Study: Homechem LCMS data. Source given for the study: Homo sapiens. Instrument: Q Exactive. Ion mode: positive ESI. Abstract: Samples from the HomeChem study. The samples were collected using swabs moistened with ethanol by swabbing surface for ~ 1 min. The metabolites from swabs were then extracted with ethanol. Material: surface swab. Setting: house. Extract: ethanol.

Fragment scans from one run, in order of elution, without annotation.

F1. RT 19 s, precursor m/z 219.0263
```text
(82.9450,29)
(84.9595,21)
(90.9763,11)
(98.9752,61)
(101.0079,7)
(110.9753,21)
(116.9856,26)
(119.0186,14)
(125.9912,7)
(128.9858,24)
(129.0030,67)
(131.0011,15)
(143.0188,26)
(143.0373,8)
(144.9805,8)
(147.0137,100)
(147.0500,9)
(149.0121,14)
(159.0134,22)
(161.0297,13)
(161.0478,15)
(162.9921,10)
(170.9957,14)
(173.0296,11)
(173.0484,7)
(177.0081,7)
(177.0241,19)
(191.0585,17)
```

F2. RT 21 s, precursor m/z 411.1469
```text
(103.1312,3)
(111.1441,3)
(143.0193,3)
(155.0189,4)
(170.0802,3)
(173.0295,6)
(185.0296,4)
(203.0524,67)
(212.9679,3)
(231.0836,100)
(245.0494,18)
(291.0908,3)
(396.4367,4)
```

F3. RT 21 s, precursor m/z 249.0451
```text
(101.0082,11)
(113.0081,4)
(119.0188,16)
(129.0030,72)
(131.0187,12)
(141.0031,4)
(143.0187,48)
(145.0343,3)
(147.0136,100)
(153.0029,6)
(155.0187,45)
(159.0137,27)
(161.0293,27)
(167.0190,4)
(171.0135,16)
(173.0293,36)
(177.0242,16)
(183.0134,5)
(185.0292,8)
(189.0241,46)
(191.0400,3)
(201.0243,3)
(203.0399,4)
(207.0350,5)
(219.0346,4)
(221.0504,9)
(231.0352,4)
(249.0454,49)
```

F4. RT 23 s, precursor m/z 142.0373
```text
(82.0137,5)
(84.0808,6)
(86.9926,9)
(90.9475,3)
(100.0242,29)
(100.8943,30)
(101.0082,35)
(105.0032,23)
(110.0078,4)
(113.9635,8)
(113.9702,4)
(118.0112,6)
(118.0347,11)
(118.9913,4)
(119.0188,100)
(123.0135,4)
(124.0242,12)
(124.0752,4)
(128.0190,43)
(131.9733,4)
(137.0018,4)
(137.0295,11)
(142.0348,45)
```

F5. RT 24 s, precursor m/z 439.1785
```text
(82.0714,4)
(143.0185,7)
(145.0342,7)
(155.0191,10)
(161.0294,5)
(171.0496,15)
(173.0286,5)
(185.0292,6)
(215.0764,5)
(231.0838,100)
(249.0819,22)
(265.0587,17)
(267.0924,7)
(274.9822,6)
(277.0882,22)
(281.0521,7)
(285.9268,5)
(287.0631,5)
(291.0913,25)
(315.0922,16)
(327.0933,9)
(331.9041,5)
(431.4451,6)
(436.0150,6)
```

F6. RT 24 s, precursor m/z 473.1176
```text
(98.9754,7)
(144.9805,8)
(158.9955,6)
(162.9900,5)
(170.9960,14)
(182.9971,5)
(187.0273,13)
(189.0071,13)
(219.0174,8)
(237.0277,9)
(247.0484,10)
(265.0273,7)
(265.0594,100)
(283.0692,27)
(293.0542,43)
(307.0013,6)
(307.0695,79)
(311.0646,5)
(319.0703,6)
(325.0792,9)
(337.0782,5)
(353.2572,6)
```

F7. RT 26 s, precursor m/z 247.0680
```text
(98.9752,15)
(101.0082,12)
(113.0081,20)
(116.9859,7)
(119.0188,18)
(129.0030,43)
(131.0187,65)
(133.0345,6)
(141.0030,22)
(143.0189,6)
(147.0136,57)
(155.0187,85)
(157.0342,7)
(159.0136,100)
(159.0497,18)
(171.0132,6)
(171.0497,6)
(173.0119,55)
(173.0291,63)
(175.0448,9)
(177.0240,27)
(187.0446,26)
(191.0223,31)
(201.0604,7)
(205.0553,26)
(219.0171,6)
(219.0526,6)
(247.0660,45)
```

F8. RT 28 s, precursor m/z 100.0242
```text
(77.0084,2)
(82.0138,24)
(82.0650,1)
(83.0856,1)
(100.0242,100)
```

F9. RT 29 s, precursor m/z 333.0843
```text
(98.9753,5)
(114.9240,3)
(129.0219,7)
(147.0327,10)
(155.0011,19)
(155.0184,4)
(173.0119,100)
(184.8819,3)
(184.9591,4)
(187.0274,7)
(189.0070,7)
(191.0223,63)
(201.0760,7)
(202.9708,9)
(205.0367,4)
(210.9759,4)
(213.0068,4)
(213.0255,4)
(215.0219,7)
(216.9863,6)
(217.0380,4)
(226.9708,9)
(233.0697,4)
(238.9708,5)
(244.9803,15)
(256.9809,22)
(315.0749,3)
(333.0836,48)
```

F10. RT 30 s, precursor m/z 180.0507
```text
(103.0238,3)
(113.0443,4)
(122.0596,5)
(129.0393,7)
(131.0551,100)
(134.0961,5)
(147.0501,4)
(149.0657,69)
(154.0710,34)
(157.0343,17)
(162.0910,24)
(172.0815,21)
(175.0447,66)
```

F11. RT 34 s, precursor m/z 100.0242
```text
(77.0084,2)
(82.0138,23)
(82.0652,1)
(100.0242,100)
```

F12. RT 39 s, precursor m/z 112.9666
```text
(89.9507,100)
(95.0490,10)
(107.9612,10)
(112.9666,75)
```

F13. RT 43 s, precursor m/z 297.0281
```text
(84.9596,9)
(187.9783,3)
(195.0328,8)
(201.0428,3)
(205.9884,15)
(210.0182,3)
(211.9983,6)
(213.0432,6)
(214.0025,4)
(221.0109,5)
(223.9990,41)
(225.0438,3)
(227.0215,13)
(234.9907,19)
(239.0222,54)
(242.0088,9)
(245.0325,6)
(253.0015,36)
(257.0327,100)
(267.0157,16)
(269.0332,20)
(275.0434,22)
(285.0277,25)
(287.0437,16)
(297.0279,5)
```

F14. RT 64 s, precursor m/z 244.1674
```text
(101.0342,3)
(141.0501,3)
(152.0816,35)
(180.1128,48)
(198.1233,7)
(226.1547,100)
(244.1654,19)
```

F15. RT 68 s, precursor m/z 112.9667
```text
(85.0647,3)
(89.9507,100)
(95.0491,4)
(95.0854,5)
(107.9612,9)
(112.9666,80)
```

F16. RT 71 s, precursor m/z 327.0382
```text
(131.9445,5)
(181.8233,5)
(235.9987,14)
(242.0097,9)
(243.0150,5)
(251.0236,9)
(254.0097,77)
(257.0329,20)
(265.0016,25)
(269.0330,56)
(272.0194,17)
(275.0443,10)
(283.0121,48)
(287.0433,100)
(297.0269,12)
(299.0453,25)
(305.0541,26)
(315.0376,29)
(317.0200,7)
(317.0540,9)
(327.0401,7)
```

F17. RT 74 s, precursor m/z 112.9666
```text
(89.9507,100)
(95.0490,5)
(95.0854,5)
(107.9613,11)
(112.9666,74)
```

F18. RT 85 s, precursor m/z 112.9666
```text
(89.9507,100)
(95.0490,5)
(95.0854,6)
(107.9613,10)
(112.9666,78)
```

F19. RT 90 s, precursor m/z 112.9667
```text
(89.9507,100)
(95.0491,4)
(107.9612,11)
(112.9667,83)
```

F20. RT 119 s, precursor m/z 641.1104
```text
(193.1343,4)
(209.8861,3)
(384.0726,4)
(401.2132,10)
(521.1616,24)
(641.1122,100)
```

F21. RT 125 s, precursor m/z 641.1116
```text
(164.9203,4)
(190.7879,1)
(239.0868,3)
(259.0905,1)
(300.7251,1)
(327.1400,1)
(401.2140,12)
(415.1911,2)
(433.1133,3)
(441.2046,2)
(510.3453,1)
(521.1628,35)
(561.1539,3)
(641.1118,100)
```

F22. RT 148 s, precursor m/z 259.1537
```text
(79.0543,17)
(83.0491,15)
(85.0648,12)
(93.0697,36)
(95.0489,11)
(95.0854,17)
(97.0646,47)
(101.0594,17)
(107.0855,19)
(109.0646,15)
(111.0439,14)
(111.0803,51)
(119.0852,15)
(121.1007,43)
(131.0853,18)
(135.0805,11)
(139.0749,53)
(145.1013,25)
(149.0962,29)
(159.1165,26)
(163.1118,23)
(167.1064,15)
(177.1271,38)
(187.1118,25)
(205.1219,56)
(223.1320,41)
(241.1429,16)
(259.1513,100)
```

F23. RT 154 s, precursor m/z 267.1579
```text
(93.0697,6)
(97.0647,8)
(99.0439,16)
(107.0856,5)
(109.0646,13)
(119.0855,5)
(123.0804,7)
(125.0595,22)
(135.0804,6)
(139.0751,8)
(145.1011,8)
(149.0959,6)
(161.0959,6)
(161.1326,6)
(185.1324,9)
(189.0906,5)
(191.1064,7)
(203.1066,9)
(203.1429,11)
(207.1005,8)
(209.1168,6)
(221.1174,9)
(221.1526,7)
(231.1016,6)
(231.1371,7)
(249.1115,12)
(249.1472,14)
(267.1564,100)
```

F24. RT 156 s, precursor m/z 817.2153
```text
(125.0388,6)
(262.2690,7)
(275.2214,6)
(484.0611,7)
(577.3193,19)
(609.2248,7)
(697.2663,32)
(817.2137,100)
```

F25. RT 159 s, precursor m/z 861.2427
```text
(80.9969,1)
(164.9206,3)
(239.0866,1)
(262.0761,1)
(300.9330,1)
(333.2759,1)
(436.9647,1)
(543.2623,1)
(577.3190,1)
(621.3447,12)
(653.2434,2)
(658.2731,1)
(697.2651,2)
(741.2927,26)
(861.2423,100)
```

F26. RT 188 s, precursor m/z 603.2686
```text
(227.0584,22)
(245.0692,100)
(263.0798,53)
(415.1632,93)
```

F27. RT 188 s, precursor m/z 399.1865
```text
(211.0810,22)
(229.0918,100)
(247.1023,74)
(353.1815,3)
(381.1752,63)
(399.1864,86)
```

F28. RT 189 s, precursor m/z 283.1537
```text
(81.0699,11)
(83.0491,12)
(93.0697,17)
(95.0490,10)
(95.0854,16)
(97.0646,17)
(99.0439,100)
(101.0595,11)
(107.0490,11)
(107.0853,9)
(109.0646,12)
(111.0802,9)
(119.0854,12)
(121.1010,10)
(123.0802,22)
(125.0594,29)
(127.1113,11)
(137.0959,18)
(147.0802,11)
(163.1115,10)
(165.0906,26)
(183.1013,13)
(205.1217,12)
(223.1328,13)
(247.1326,9)
(260.0446,14)
(265.1431,15)
(283.1517,65)
```

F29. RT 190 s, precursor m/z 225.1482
```text
(81.0699,13)
(85.0648,10)
(93.0696,12)
(95.0490,25)
(95.0854,14)
(97.0646,11)
(99.0439,37)
(105.0697,16)
(107.0851,14)
(109.0646,16)
(111.0804,10)
(119.0853,16)
(121.0646,11)
(121.1012,10)
(123.0802,17)
(127.0755,11)
(133.1011,10)
(135.0804,12)
(137.0959,35)
(139.0749,13)
(149.0959,20)
(161.0959,14)
(165.1270,13)
(179.1059,11)
(189.1272,14)
(207.1028,14)
(207.1376,100)
(225.1462,90)
```

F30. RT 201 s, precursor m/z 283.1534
```text
(93.0698,9)
(95.0490,8)
(95.0854,10)
(97.0647,10)
(99.0439,71)
(101.0596,47)
(109.0647,14)
(111.0802,8)
(123.0801,8)
(129.0544,10)
(137.0959,21)
(139.0752,8)
(145.1008,9)
(147.0801,9)
(163.1114,14)
(165.0909,14)
(167.1065,10)
(187.1114,16)
(205.1220,70)
(223.1326,74)
(229.1225,8)
(239.0950,28)
(247.1325,59)
(255.0898,27)
(257.1056,23)
(265.0754,10)
(265.1429,99)
(283.1511,100)
```

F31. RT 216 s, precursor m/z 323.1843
```text
(81.0700,6)
(93.0698,8)
(95.0489,7)
(95.0854,8)
(97.0646,6)
(99.0437,10)
(105.0701,6)
(109.0647,10)
(111.0802,8)
(121.0647,6)
(121.1010,10)
(123.0800,8)
(125.0597,6)
(135.0800,8)
(137.0958,7)
(139.0754,7)
(145.1012,6)
(149.0959,8)
(153.0907,13)
(161.0958,6)
(163.1115,11)
(165.0905,6)
(177.0905,6)
(205.1224,8)
(269.1534,5)
(287.1634,8)
(305.1735,18)
(323.1823,100)
```

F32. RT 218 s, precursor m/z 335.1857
```text
(81.0699,5)
(85.0648,5)
(93.0699,7)
(95.0490,5)
(95.0853,7)
(99.0439,6)
(105.0697,6)
(107.0855,7)
(109.0646,8)
(111.0803,5)
(119.0854,5)
(121.0645,6)
(123.0802,9)
(125.0959,8)
(133.1009,5)
(135.0802,6)
(145.1008,5)
(147.1167,4)
(149.0962,8)
(151.1113,6)
(159.1163,5)
(161.0958,5)
(163.1112,5)
(181.0493,11)
(189.1273,4)
(317.1738,7)
(317.2112,7)
(335.1825,100)
```

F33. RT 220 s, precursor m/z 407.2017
```text
(95.0486,3)
(99.0438,4)
(107.0851,4)
(109.0645,4)
(111.0797,3)
(123.0798,3)
(125.0955,3)
(135.0798,3)
(149.0955,3)
(163.1111,4)
(167.0681,5)
(233.1146,8)
(251.1249,95)
(265.1412,5)
(293.1348,15)
(389.1929,9)
(407.2014,100)
```

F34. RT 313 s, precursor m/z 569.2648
```text
(163.0275,8)
(189.0430,8)
(207.0537,15)
(233.0692,21)
(243.1620,3)
(251.0799,12)
(259.0854,2)
(261.1726,3)
(277.0957,9)
(287.1892,5)
(313.2058,1)
(331.2148,7)
(357.2304,6)
(375.2415,6)
(401.2566,10)
(419.2689,2)
(445.2830,17)
(489.3092,41)
(569.2656,100)
```

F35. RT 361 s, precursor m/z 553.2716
```text
(100.9905,1)
(119.0015,2)
(145.0169,1)
(149.8186,1)
(163.0281,7)
(181.0380,2)
(189.0431,6)
(200.9417,1)
(207.0539,11)
(233.0695,16)
(251.0798,10)
(269.1790,2)
(271.1941,13)
(289.2036,7)
(297.2083,2)
(315.2207,19)
(333.2324,2)
(341.2367,4)
(359.2463,14)
(385.2628,9)
(403.2737,8)
(429.2889,17)
(447.2999,4)
(471.2931,1)
(472.4843,1)
(473.3157,37)
(548.8028,1)
(553.2707,100)
```

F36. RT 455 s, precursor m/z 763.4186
```text
(89.0591,1)
(133.0850,1)
(239.0848,1)
(283.1114,1)
(309.1291,1)
(599.4475,1)
(643.4737,16)
(659.4641,1)
(703.4893,1)
(763.4135,100)
```

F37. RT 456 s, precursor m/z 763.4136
```text
(89.0594,1)
(133.0859,1)
(643.4749,16)
(703.4982,1)
(763.4203,100)
```

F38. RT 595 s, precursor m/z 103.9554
```text
(78.9971,20)
(80.9396,16)
(97.0074,100)
(103.9554,19)
```
